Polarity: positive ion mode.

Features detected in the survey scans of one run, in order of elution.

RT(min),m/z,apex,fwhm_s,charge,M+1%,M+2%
6.70,139.986,1.3e1,3,-,-,-
6.71,317.249,1.4e1,3,-,-,-
6.71,143.962,1.4e1,3,-,-,-
6.74,111.986,2.2e1,10,-,-,-
6.75,128.953,5.7e1,34,-,-,-
6.75,154.989,1.6e1,4,-,-,-
6.76,141.960,4.1e1,21,-,-,-
6.76,100.507,2.0e1,3,-,-,-
6.76,241.880,1.0e1,7,-,-,-
6.76,130.008,9.1e0,5,-,-,-
6.77,156.156,9.1e0,3,-,-,-
6.78,110.019,2.6e1,38,-,-,-
6.78,112.017,2.4e1,3,-,-,-
6.78,675.207,8.4e0,5,-,-,-
6.79,113.966,5.9e1,29,-,-,-
6.79,925.286,2.0e1,5,-,-,-
6.81,267.162,1.2e1,4,-,-,-
6.87,156.971,1.3e1,5,-,-,-
6.87,171.996,1.8e1,5,-,-,-
6.88,112.018,3.0e1,12,-,-,-
6.89,111.983,2.5e1,13,-,-,-
6.90,186.963,5.7e1,9,-,-,-
6.91,241.883,1.5e1,6,-,-,-
6.92,112.519,1.0e1,5,-,-,-
6.93,410.201,1.2e1,4,-,-,-
6.94,285.167,3.9e1,9,-,-,-
6.95,285.175,4.2e1,5,-,-,-
6.95,100.510,2.0e1,11,-,-,-
6.95,156.966,1.1e1,4,-,-,-
6.97,563.299,1.9e1,4,-,-,-
6.98,557.169,5.9e1,3,-,-,-
6.99,631.145,2.1e1,5,-,-,-
6.99,267.161,1.6e1,7,-,-,-
6.99,499.146,1.1e1,3,-,-,-
7.00,145.932,1.6e1,8,-,-,-
7.04,158.004,1.9e1,10,-,-,-
7.04,171.996,1.5e1,7,-,-,-
7.05,330.066,2.7e1,5,-,-,-
7.05,139.991,1.8e1,4,-,-,-
7.07,112.015,3.0e1,10,-,-,-
7.08,115.966,1.6e1,11,-,-,-
7.09,111.985,2.2e1,6,-,-,-
7.12,765.298,1.8e1,4,-,-,-
7.12,109.104,9.1e0,3,-,-,-
7.13,706.380,6.2e1,3,-,-,-
7.13,692.362,5.6e1,3,-,-,-
7.13,374.291,4.5e1,3,-,-,-
7.13,1039.595,3.2e1,3,-,-,-
7.13,732.342,1.8e1,4,-,-,-
7.14,135.117,4.6e1,4,-,-,-
7.14,167.145,4.1e1,5,-,-,-
7.14,908.297,3.0e1,3,-,-,-
7.14,150.136,2.7e1,5,-,-,-
7.14,523.366,2.6e1,3,-,-,-
7.14,1103.525,2.5e1,4,-,-,-
7.14,171.102,2.3e1,7,-,-,-
7.14,721.380,2.2e1,2,-,-,-
7.14,165.131,1.6e1,3,-,-,-
7.14,107.088,1.6e1,6,-,-,-
7.14,151.112,1.1e1,5,-,-,-
7.14,125.093,1.0e1,3,-,-,-
7.14,117.073,9.1e0,3,-,-,-
7.15,387.155,5.9e1,3,1,31,-
7.15,267.070,5.3e1,4,-,-,-
7.15,133.102,5.2e1,4,-,-,-
7.15,1038.607,4.1e1,3,-,-,-
7.15,707.356,2.2e1,5,-,-,-
7.15,815.318,1.2e1,5,-,-,-
7.15,155.110,9.1e0,7,-,-,-
7.15,307.089,5.9e1,9,-,-,-
7.15,265.224,3.2e1,5,-,-,-
7.15,295.224,2.7e1,6,-,-,-
7.15,674.331,1.6e1,5,-,-,-
7.15,247.209,1.1e1,6,-,-,-
7.16,268.078,1.3e1,5,-,-,-
7.21,311.221,3.3e1,3,-,-,-
7.21,353.239,1.3e1,3,-,-,-
7.23,141.958,3.0e1,6,-,-,-
7.23,298.224,9.1e0,4,-,-,-
7.23,151.106,8.1e0,4,-,-,-
7.25,158.006,2.0e1,20,-,-,-
7.26,258.898,9.2e0,5,-,-,-
7.26,113.965,6.2e1,20,-,-,-
7.27,115.966,1.9e1,7,-,-,-
7.27,171.997,1.6e1,14,-,-,-
7.29,110.020,2.6e1,23,-,-,-
7.29,100.509,1.7e1,7,-,-,-
7.29,113.010,9.1e0,3,-,-,-
7.29,135.084,9.1e0,4,-,-,-
7.31,186.958,5.7e1,12,-,-,-
7.31,169.978,2.1e1,13,-,-,-
7.32,113.967,5.5e1,11,-,-,-
7.33,141.962,4.4e1,16,-,-,-
7.35,159.968,1.6e1,10,-,-,-
7.35,102.018,8.4e0,5,-,-,-
7.37,114.974,1.6e1,4,-,-,-
7.37,109.028,1.2e1,3,-,-,-
7.37,434.118,9.1e0,3,-,-,-
7.38,396.226,4.8e1,5,-,-,-
7.38,143.963,1.2e1,10,-,-,-
7.39,473.138,4.4e1,5,-,-,-
7.39,159.963,1.7e1,4,-,-,-
7.39,111.519,1.1e1,8,-,-,-
7.42,112.517,9.1e0,11,-,-,-
7.45,159.967,1.9e1,6,-,-,-
7.45,100.510,1.8e1,12,-,-,-
7.46,130.008,1.0e1,5,-,-,-
7.47,241.886,1.7e1,4,-,-,-
7.47,169.975,1.6e1,6,-,-,-
7.47,115.963,1.5e1,4,-,-,-
7.48,283.068,4.8e1,6,-,-,-
7.48,123.115,1.9e1,8,-,-,-
7.48,165.987,1.2e1,6,-,-,-
7.49,285.069,3.5e1,3,-,-,-
7.49,145.929,1.9e1,5,-,-,-
7.49,184.987,1.1e1,3,-,-,-
7.50,112.961,1.5e1,4,-,-,-
7.50,341.099,9.1e0,4,-,-,-
7.51,113.968,4.5e1,9,-,-,-
7.53,115.968,1.6e1,4,-,-,-
7.54,583.347,1.8e1,6,-,-,-
7.54,390.167,1.6e1,5,-,-,-
7.54,241.199,1.3e1,4,-,-,-
7.55,267.068,5.3e1,5,-,-,-
7.55,313.239,5.1e1,2,-,-,-
7.55,367.165,4.5e1,3,-,-,-
7.55,171.106,4.5e1,7,-,-,-
7.55,125.098,2.3e1,5,-,-,-
7.55,279.233,2.0e1,5,-,-,-
7.55,687.444,1.9e1,4,-,-,-
7.55,725.389,1.7e1,3,-,-,-
7.56,490.365,5.4e1,5,-,-,-
7.56,167.145,5.4e1,4,-,-,-
7.56,1101.566,2.8e1,6,-,-,-
7.56,1109.537,2.6e1,4,-,-,-
7.56,136.125,1.2e1,3,-,-,-
7.56,1015.681,1.1e1,4,-,-,-
7.57,723.401,4.2e1,5,-,-,-
7.57,426.177,3.9e1,8,-,-,-
7.57,615.314,3.2e1,3,-,-,-
7.57,214.161,2.8e1,5,-,-,-
7.57,121.103,2.4e1,3,-,-,-
7.57,817.352,2.3e1,4,-,-,-
7.57,107.083,1.8e1,3,-,-,-
7.57,117.069,1.6e1,3,-,-,-
7.57,852.558,1.2e1,3,-,-,-
7.58,696.394,4.1e1,4,-,-,-
7.58,583.332,1.3e1,4,-,-,-
7.59,156.968,1.1e1,7,-,-,-
7.59,625.465,4.7e1,4,-,-,-
7.59,367.155,4.0e1,3,-,-,-
7.59,308.102,3.3e1,3,-,-,-
7.59,391.163,9.1e0,3,-,-,-
7.60,301.250,2.4e1,4,-,-,-
7.60,283.065,1.5e1,4,-,-,-
7.61,269.176,2.1e1,6,-,-,-
7.61,279.228,1.1e1,4,-,-,-
7.62,111.981,1.5e1,6,-,-,-
7.63,117.072,1.3e1,4,-,-,-
7.64,615.312,1.4e1,3,-,-,-
7.64,569.365,6.0e1,3,-,-,-
7.64,362.288,5.6e1,4,-,-,-
7.64,711.403,1.5e1,3,-,-,-
7.65,135.117,6.3e1,6,-,-,-
7.65,866.391,4.1e1,4,-,-,-
7.65,121.100,3.9e1,5,-,-,-
7.65,580.292,1.9e1,5,-,-,-
7.66,119.086,6.0e1,6,-,-,-
7.66,105.069,3.7e1,6,-,-,-
7.66,452.224,3.2e1,3,-,-,-
7.66,123.081,2.4e1,5,-,-,-
7.66,748.301,8.1e0,6,-,-,-
7.67,121.103,3.7e1,6,-,-,-
7.67,366.154,3.1e1,3,-,-,-
7.68,749.310,3.8e1,7,-,-,-
7.68,301.258,1.6e1,2,-,-,-
7.68,767.349,1.0e1,4,-,-,-
7.69,484.240,5.3e1,6,-,-,-
7.70,272.089,2.0e1,5,-,-,-
7.70,111.519,1.1e1,3,-,-,-
7.70,752.328,1.3e1,5,-,-,-
7.70,312.104,9.6e0,3,-,-,-
7.71,536.138,2.3e1,3,-,-,-
7.72,198.161,1.8e1,4,-,-,-
7.73,139.981,1.4e1,4,-,-,-
7.73,602.324,8.1e0,3,-,-,-
7.74,241.885,1.0e1,4,-,-,-
7.75,596.292,8.1e0,3,-,-,-
7.76,309.104,1.9e1,6,-,-,-
7.77,270.088,2.8e1,4,-,-,-
7.78,141.964,3.7e1,4,-,-,-
7.78,156.968,1.1e1,5,-,-,-
7.79,111.980,1.7e1,6,-,-,-
7.81,159.968,1.9e1,5,-,-,-
7.81,236.937,9.0e0,4,-,-,-
7.82,113.963,5.1e1,5,-,-,-
7.83,291.199,2.1e1,6,-,-,-
7.84,552.328,3.3e1,5,-,-,-
7.84,258.888,1.2e1,6,-,-,-
7.84,111.525,1.2e1,5,-,-,-
7.84,482.252,9.1e0,6,-,-,-
7.84,114.977,8.1e0,5,-,-,-
7.85,110.019,2.5e1,16,-,-,-
7.85,111.519,1.3e1,7,-,-,-
7.86,143.963,1.4e1,4,-,-,-
7.86,158.007,1.4e1,7,-,-,-
7.86,186.958,5.7e1,9,-,-,-
7.87,171.999,1.8e1,4,-,-,-
7.89,505.281,5.0e1,3,-,-,-
7.89,620.234,1.8e1,3,-,-,-
7.90,283.243,6.2e1,9,-,-,-
7.90,302.260,5.7e1,5,-,-,-
7.90,569.317,2.5e1,8,-,-,-
7.90,258.235,1.8e1,4,-,-,-
7.90,231.051,1.3e1,6,-,-,-
7.91,312.114,1.6e1,5,-,-,-
7.91,115.961,1.5e1,4,-,-,-
7.91,636.229,5.6e1,6,-,-,-
7.91,299.237,4.4e1,4,-,-,-
7.91,513.291,3.8e1,5,-,-,-
7.91,485.295,3.7e1,5,-,-,-
7.91,158.002,2.4e1,7,-,-,-
7.91,529.284,2.2e1,4,-,-,-
7.91,623.275,1.5e1,8,-,-,-
7.92,565.297,2.5e1,11,-,-,-
7.92,241.888,1.8e1,6,-,-,-
7.92,312.122,1.8e1,7,-,-,-
7.93,547.293,5.6e1,4,-,-,-
7.93,111.987,3.2e1,4,-,-,-
7.93,112.964,1.4e1,4,-,-,-
7.94,620.221,1.3e1,4,-,-,-
7.94,127.042,9.1e0,6,-,-,-
7.96,257.227,4.2e1,8,-,-,-
7.96,169.979,1.7e1,11,-,-,-
7.96,524.260,1.1e1,4,-,-,-
7.96,100.013,8.1e0,4,-,-,-
7.97,130.968,6.4e1,25,-,-,-
7.97,141.964,4.6e1,7,-,-,-
7.97,115.965,1.9e1,5,-,-,-
7.98,640.238,2.1e1,5,-,-,-
7.98,284.253,1.0e1,5,-,-,-
7.99,641.246,1.7e1,6,-,-,-
7.99,140.996,9.1e0,6,-,-,-
8.01,128.956,6.0e1,4,-,-,-
8.01,171.998,1.7e1,4,-,-,-
8.02,557.166,2.2e1,5,-,-,-
8.02,302.260,2.1e1,5,-,-,-
8.02,145.927,1.3e1,4,-,-,-
8.04,114.972,1.2e1,4,-,-,-
8.04,275.206,9.1e0,2,-,-,-
8.05,186.961,5.5e1,10,-,-,-
8.05,141.961,4.7e1,23,-,-,-
8.06,141.965,4.6e1,6,-,-,-
8.06,111.988,2.1e1,5,-,-,-
8.06,139.988,2.0e1,11,-,-,-
8.06,241.894,1.1e1,6,-,-,-
8.07,100.509,1.9e1,12,-,-,-
8.07,111.524,1.7e1,6,-,-,-
8.08,602.322,2.8e1,3,-,-,-
8.08,112.961,2.3e1,4,-,-,-
8.11,149.023,1.3e1,4,-,-,-
8.11,112.518,9.1e0,5,-,-,-
8.13,569.166,1.1e1,2,-,-,-
8.13,115.967,2.3e1,6,-,-,-
8.13,130.010,1.2e1,13,-,-,-
8.13,149.027,1.1e1,6,-,-,-
8.13,140.993,1.1e1,2,-,-,-
8.14,143.955,1.3e1,4,-,-,-
8.16,117.952,1.0e1,5,-,-,-
8.19,145.929,1.2e1,7,-,-,-
8.22,171.994,1.9e1,12,-,-,-
8.22,143.963,1.9e1,6,-,-,-
8.26,141.961,4.4e1,15,-,-,-
8.27,111.983,2.7e1,18,-,-,-
8.27,169.977,2.0e1,4,-,-,-
8.27,241.883,1.7e1,4,-,-,-
8.28,140.995,1.4e1,5,-,-,-
8.30,156.971,1.8e1,10,-,-,-
8.30,112.518,1.0e1,5,-,-,-
8.30,113.017,9.9e0,6,-,-,-
8.30,100.013,9.8e0,5,-,-,-
8.31,117.933,1.1e1,8,-,-,-
8.32,154.993,2.2e1,11,-,-,-
8.33,141.959,4.2e1,6,-,-,-
8.36,145.934,1.3e1,5,-,-,-
8.37,181.124,8.9e0,5,-,-,-
8.39,112.961,1.9e1,7,-,-,-
8.39,115.966,1.9e1,7,-,-,-
8.40,293.219,3.6e1,4,-,-,-
8.40,311.227,3.5e1,6,-,-,-
8.40,600.331,9.1e0,4,-,-,-
8.41,423.173,1.7e1,5,-,-,-
8.41,636.223,1.3e1,2,-,-,-
8.42,110.018,3.1e1,31,-,-,-
8.42,291.200,1.6e1,5,-,-,-
8.44,241.883,2.0e1,9,-,-,-
8.44,159.965,1.8e1,10,-,-,-
8.44,126.963,8.3e0,5,-,-,-
8.45,186.963,5.8e1,7,-,-,-
8.46,110.019,2.5e1,6,-,-,-
8.46,115.963,1.9e1,8,-,-,-
8.46,547.294,1.1e1,4,-,-,-
8.46,258.882,1.0e1,5,-,-,-
8.48,154.989,1.7e1,6,-,-,-
8.48,117.954,9.9e0,4,-,-,-
8.50,128.953,6.0e1,67,-,-,-
8.50,111.988,2.3e1,4,-,-,-
8.50,497.308,2.0e1,8,-,-,-
8.50,113.015,1.3e1,6,-,-,-
8.51,143.959,1.6e1,7,-,-,-
8.53,141.965,4.6e1,3,-,-,-
8.54,165.983,1.2e1,6,-,-,-
8.55,291.203,1.2e1,3,-,-,-
8.56,387.179,2.7e1,3,-,-,-
8.56,159.972,1.6e1,3,-,-,-
8.56,418.236,1.0e1,4,-,-,-
8.59,265.109,2.1e1,7,-,-,-
8.60,128.955,5.4e1,7,-,-,-
8.60,159.965,2.2e1,10,-,-,-
8.61,113.060,1.1e1,4,-,-,-
8.63,139.988,2.3e1,4,-,-,-
8.63,158.005,1.7e1,6,-,-,-
8.63,184.989,1.5e1,4,-,-,-
8.65,111.525,1.5e1,6,-,-,-
8.66,130.007,1.1e1,7,-,-,-
8.70,199.994,8.1e0,6,-,-,-
8.71,112.960,1.3e1,6,-,-,-
8.71,140.996,1.3e1,9,-,-,-
8.73,100.016,8.1e0,3,-,-,-
8.74,111.520,1.5e1,7,-,-,-
8.74,114.978,1.4e1,3,-,-,-
8.74,142.964,9.1e0,5,-,-,-
8.74,230.253,9.1e0,5,-,-,-
8.74,113.015,9.9e0,4,-,-,-
8.74,117.936,9.1e0,7,-,-,-
8.75,139.994,2.0e1,5,-,-,-
8.75,265.102,1.0e1,4,-,-,-
8.77,241.886,1.8e1,8,-,-,-
8.78,130.966,5.5e1,5,-,-,-
8.79,141.962,5.0e1,18,-,-,-
8.79,476.281,2.3e1,7,-,-,-
8.79,115.963,1.8e1,7,-,-,-
8.80,186.961,5.1e1,3,-,-,-
8.80,145.933,1.6e1,7,-,-,-
8.80,158.007,1.5e1,4,-,-,-
8.80,187.959,1.0e1,2,-,-,-
8.80,112.513,8.1e0,5,-,-,-
8.81,100.509,2.6e1,29,-,-,-
8.81,182.981,2.2e1,5,-,-,-
8.81,171.993,1.3e1,5,-,-,-
8.81,477.275,1.0e1,6,-,-,-
8.82,139.992,2.3e1,7,-,-,-
8.82,131.970,8.1e0,4,-,-,-
8.83,158.003,1.9e1,10,-,-,-
8.85,115.968,2.1e1,5,-,-,-
8.85,171.997,1.6e1,5,-,-,-
8.85,184.978,1.3e1,6,-,-,-
8.85,117.960,9.1e0,6,-,-,-
8.85,243.890,8.1e0,3,-,-,-
8.85,159.965,1.5e1,6,-,-,-
8.86,130.009,1.1e1,7,-,-,-
8.87,111.521,1.4e1,4,-,-,-
8.88,112.963,1.3e1,4,-,-,-
8.89,199.990,9.6e0,5,-,-,-
8.90,241.885,2.2e1,7,-,-,-
8.94,139.990,2.3e1,4,-,-,-
8.94,182.983,1.9e1,5,-,-,-
8.95,295.229,1.9e1,9,-,-,-
8.96,111.984,1.7e1,12,-,-,-
8.96,113.015,9.1e0,7,-,-,-
8.97,169.978,2.2e1,9,-,-,-
8.97,111.519,1.5e1,6,-,-,-
8.97,114.970,1.0e1,8,-,-,-
8.99,433.249,4.2e1,2,1,28,-
8.99,159.969,1.5e1,9,-,-,-
9.00,112.517,1.1e1,13,-,-,-
9.01,147.066,2.7e1,4,-,-,-
9.01,281.104,6.2e1,8,-,-,-
9.01,467.222,5.1e1,4,-,-,-
9.02,369.171,5.4e1,10,-,-,-
9.02,366.040,4.2e1,5,-,-,-
9.02,390.200,2.0e1,4,-,-,-
9.02,163.075,1.4e1,6,-,-,-
9.02,426.153,1.3e1,5,-,-,-
9.03,826.260,4.5e1,3,1,80,-
9.04,795.333,6.0e1,8,1,68,-
9.04,425.134,5.1e1,5,-,-,-
9.04,419.225,5.0e1,5,-,-,-
9.04,488.267,4.8e1,11,-,-,-
9.04,487.100,4.6e1,5,-,-,-
9.04,268.126,2.4e1,5,-,-,-
9.04,321.043,2.3e1,5,-,-,-
9.04,111.524,1.4e1,6,-,-,-
9.05,119.052,1.3e1,5,-,-,-
9.05,484.097,1.2e1,5,-,-,-
9.05,487.253,1.0e1,6,-,-,-
9.06,140.998,1.3e1,5,-,-,-
9.06,111.982,2.3e1,10,-,-,-
9.06,288.294,1.7e1,5,-,-,-
9.06,159.964,1.6e1,3,-,-,-
